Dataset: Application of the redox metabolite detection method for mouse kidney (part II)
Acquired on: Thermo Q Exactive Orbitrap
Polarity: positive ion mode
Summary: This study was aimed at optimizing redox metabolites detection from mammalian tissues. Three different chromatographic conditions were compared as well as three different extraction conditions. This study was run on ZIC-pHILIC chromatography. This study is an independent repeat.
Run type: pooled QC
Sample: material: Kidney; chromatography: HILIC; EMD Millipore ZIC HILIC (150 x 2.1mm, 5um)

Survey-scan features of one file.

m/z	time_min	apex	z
411.114	10.91	3.9e5	-
308.127	10.91	3.5e5	-
469.050	10.91	2.3e5	-
308.090	10.91	1.6e5	-
244.079	10.91	1.2e5	-
404.214	10.91	1.1e5	-
244.066	10.91	8.7e4	-
378.151	10.91	8.5e4	-
255.134	10.91	8.1e4	-
365.082	10.95	6.1e5	-
562.155	10.95	4.3e5	-
411.074	10.95	3.5e5	-
400.146	10.95	3.0e5	-
246.145	10.95	2.9e5	-
152.071	10.95	2.9e5	-
273.144	10.95	2.6e5	-
260.044	10.95	2.3e5	-
261.144	10.95	1.8e5	-
947.963	10.95	1.8e5	1
303.047	10.95	1.7e5	-
125.071	10.95	1.4e5	-
427.039	10.95	1.2e5	-
237.028	10.95	1.1e5	-
399.250	10.95	9.1e4	-
100.076	10.95	7.0e4	-
258.144	10.98	9.6e5	1
368.121	10.98	7.1e5	-
654.061	10.98	3.1e5	-
257.124	10.98	2.7e5	-
144.065	10.98	2.3e5	-
746.552	10.98	2.1e5	-
315.095	10.98	2.0e5	-
191.066	10.98	2.0e5	-
255.101	10.98	1.6e5	-
421.156	10.98	1.5e5	-
689.049	10.98	1.3e5	-
160.133	10.98	1.3e5	-
570.999	10.98	1.1e5	-
204.123	10.98	1.1e5	-
304.161	10.98	1.0e5	-
176.038	10.98	1.0e5	-
232.043	10.98	9.2e4	-
704.579	10.98	8.9e4	-
330.166	10.98	8.9e4	-
525.016	10.98	8.6e4	-
610.184	10.98	7.6e4	-
746.386	11.00	3.4e5	-
589.045	11.02	6.6e5	-
104.101	11.02	4.0e5	-
746.302	11.02	3.8e5	-
529.971	11.02	2.8e5	-
254.087	11.02	2.2e5	-
746.469	11.02	2.1e5	-
611.027	11.02	2.1e5	-
147.113	11.02	1.7e5	-
181.008	11.02	1.4e5	-
426.991	11.02	1.3e5	-
298.096	11.02	1.2e5	-
567.062	11.02	1.2e5	-
230.027	11.02	1.1e5	-
237.196	11.02	9.9e4	-
241.154	11.02	9.4e4	-
268.967	11.02	8.1e4	-
450.208	11.02	7.2e4	-
605.015	11.02	7.2e4	-
252.992	11.06	4.1e5	-
395.025	11.06	2.8e5	-
424.041	11.06	2.7e5	1
814.056	11.06	2.1e5	-
391.182	11.06	1.8e5	-
688.970	11.06	1.6e5	-
261.180	11.06	1.2e5	-
412.052	11.06	1.2e5	-
160.060	11.06	1.1e5	-
486.112	11.06	1.0e5	-
251.000	11.06	8.6e4	-
451.182	11.06	7.3e4	-
189.123	11.06	7.3e4	-
485.120	11.09	2.0e5	-
253.103	11.09	1.3e5	-
293.170	11.09	9.7e4	-
104.078	11.13	3.4e5	-
483.182	11.13	3.3e5	-
265.139	11.13	1.5e5	-
358.136	11.13	1.4e5	-
356.106	11.13	1.4e5	-
506.099	11.13	1.3e5	-
232.129	11.13	1.1e5	-
500.101	11.13	8.3e4	-
152.056	11.16	8.9e5	-
727.123	11.16	5.0e5	-
104.135	11.16	4.3e5	-
403.171	11.16	3.6e5	1
288.155	11.16	3.4e5	-
538.084	11.16	2.9e5	-
715.220	11.16	2.9e5	-
721.171	11.16	2.5e5	-
689.125	11.16	2.5e5	-
442.042	11.16	2.3e5	-
290.145	11.16	2.0e5	-
